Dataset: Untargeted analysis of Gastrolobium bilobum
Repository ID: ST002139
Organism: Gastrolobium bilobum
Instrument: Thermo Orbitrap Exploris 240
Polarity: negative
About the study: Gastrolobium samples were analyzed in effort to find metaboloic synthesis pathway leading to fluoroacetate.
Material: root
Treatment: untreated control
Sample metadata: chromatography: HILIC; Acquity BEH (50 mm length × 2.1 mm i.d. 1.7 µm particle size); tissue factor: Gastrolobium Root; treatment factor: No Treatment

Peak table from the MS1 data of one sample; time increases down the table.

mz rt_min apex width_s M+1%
315.8335 0.31 5.0e4 6 -
414.0793 0.31 4.7e4 1 -
173.9262 0.31 3.9e5 5 -
229.9372 0.31 2.7e5 6 -
250.0430 0.31 2.1e5 1 -
99.9258 0.31 8.6e4 3 -
301.0403 0.31 7.2e4 1 -
215.8767 0.31 6.3e4 2 -
236.9529 0.31 5.2e4 3 -
285.9085 0.31 4.9e4 3 -
57.9756 0.31 4.3e4 2 -
194.9058 0.31 1.4e5 3 -
256.0409 0.31 5.4e4 2 -
174.9262 0.31 4.9e4 4 -
116.9285 0.31 2.2e5 5 -
221.0091 0.31 8.8e4 1 -
142.9290 0.31 8.3e4 4 -
177.9031 0.31 7.4e4 4 -
287.0227 0.31 5.5e4 2 -
274.8903 0.31 5.1e4 4 -
223.9086 0.31 4.9e4 4 -
145.9236 0.32 1.9e5 3 -
57.9757 0.32 5.1e4 4 -
213.8793 0.32 1.3e5 3 -
335.1685 0.32 1.0e5 2 -
98.9392 0.32 8.5e4 3 -
136.8917 0.32 6.7e4 2 -
301.0905 0.32 5.3e4 1 -
343.2127 0.32 4.9e4 3 -
352.1587 0.32 3.5e5 1 -
101.9338 0.32 1.7e5 4 -
299.9192 0.32 1.1e5 6 -
118.9242 0.32 6.5e4 3 -
349.8671 0.32 6.1e4 6 -
258.9915 0.32 5.8e4 1 -
134.8946 0.32 2.0e5 3 -
129.9364 0.32 1.7e5 6 -
115.9207 0.32 9.0e4 2 -
229.9011 0.32 7.1e4 5 -
180.9731 0.32 5.1e4 6 -
403.1559 0.32 5.0e4 1 -
101.9414 0.32 5.0e4 3 -
325.1398 0.32 4.9e4 1 -
244.0439 0.32 4.8e4 4 -
384.1611 0.32 4.5e4 3 -
273.8914 0.32 4.3e4 5 -
164.0353 0.33 1.0e5 1 -
255.9268 0.33 6.0e4 2 -
119.9470 0.33 5.6e4 4 -
137.0357 0.33 1.7e5 4 -
335.8910 0.33 5.5e4 4 -
339.2000 0.33 4.9e4 5 -
128.9596 0.33 1.5e5 8 -
171.9469 0.33 1.1e5 4 -
306.1420 0.33 5.6e4 2 -
293.1763 0.33 5.3e4 6 -
247.9600 0.34 7.8e4 3 -
249.9423 0.34 5.1e4 7 -
197.9632 0.34 2.1e5 6 -
323.1323 0.34 6.4e4 2 -
196.9105 0.34 2.0e5 1 -
117.0557 0.34 7.0e4 1 -
115.0037 0.34 4.2e5 1 -
228.9941 0.34 3.8e5 10 -
311.1687 0.34 1.9e5 3 21
325.1843 0.34 1.6e5 3 24
181.0143 0.34 1.5e5 2 -
167.8367 0.34 1.3e5 5 -
196.8532 0.34 5.6e4 5 -
169.8340 0.35 1.4e5 5 -
297.1530 0.35 1.1e5 2 -
241.9887 0.35 8.0e4 1 -
171.8315 0.35 7.2e4 5 -
157.0506 0.35 2.6e5 3 -
97.0659 0.35 1.2e5 1 -
173.0819 0.35 4.0e5 2 9
89.0244 0.35 2.9e5 10 -
244.9757 0.35 6.7e4 2 -
401.2406 0.36 2.5e5 1 -
543.1120 0.36 6.8e4 2 -
131.0714 0.36 5.7e4 3 -
166.0510 0.36 5.0e4 5 -
226.9785 0.36 4.8e4 4 -
374.2216 0.36 4.5e4 1 -
82.9719 0.36 4.2e4 8 -
520.1179 0.36 7.6e4 2 -
230.0282 0.36 8.6e4 2 -
536.1047 0.36 4.1e5 2 -
402.2439 0.36 4.5e4 2 -
492.1149 0.37 4.7e5 2 28
475.1245 0.37 2.6e5 2 29
519.1143 0.37 2.8e5 2 -
71.0138 0.37 1.2e5 3 -
465.0959 0.37 8.6e4 2 -
509.0854 0.37 7.9e4 2 30
261.0229 0.37 5.2e4 2 -
193.0354 0.37 4.7e4 2 -
134.8652 0.37 1.9e5 4 -
587.1019 0.37 6.6e4 2 -
537.1079 0.37 1.2e5 2 32
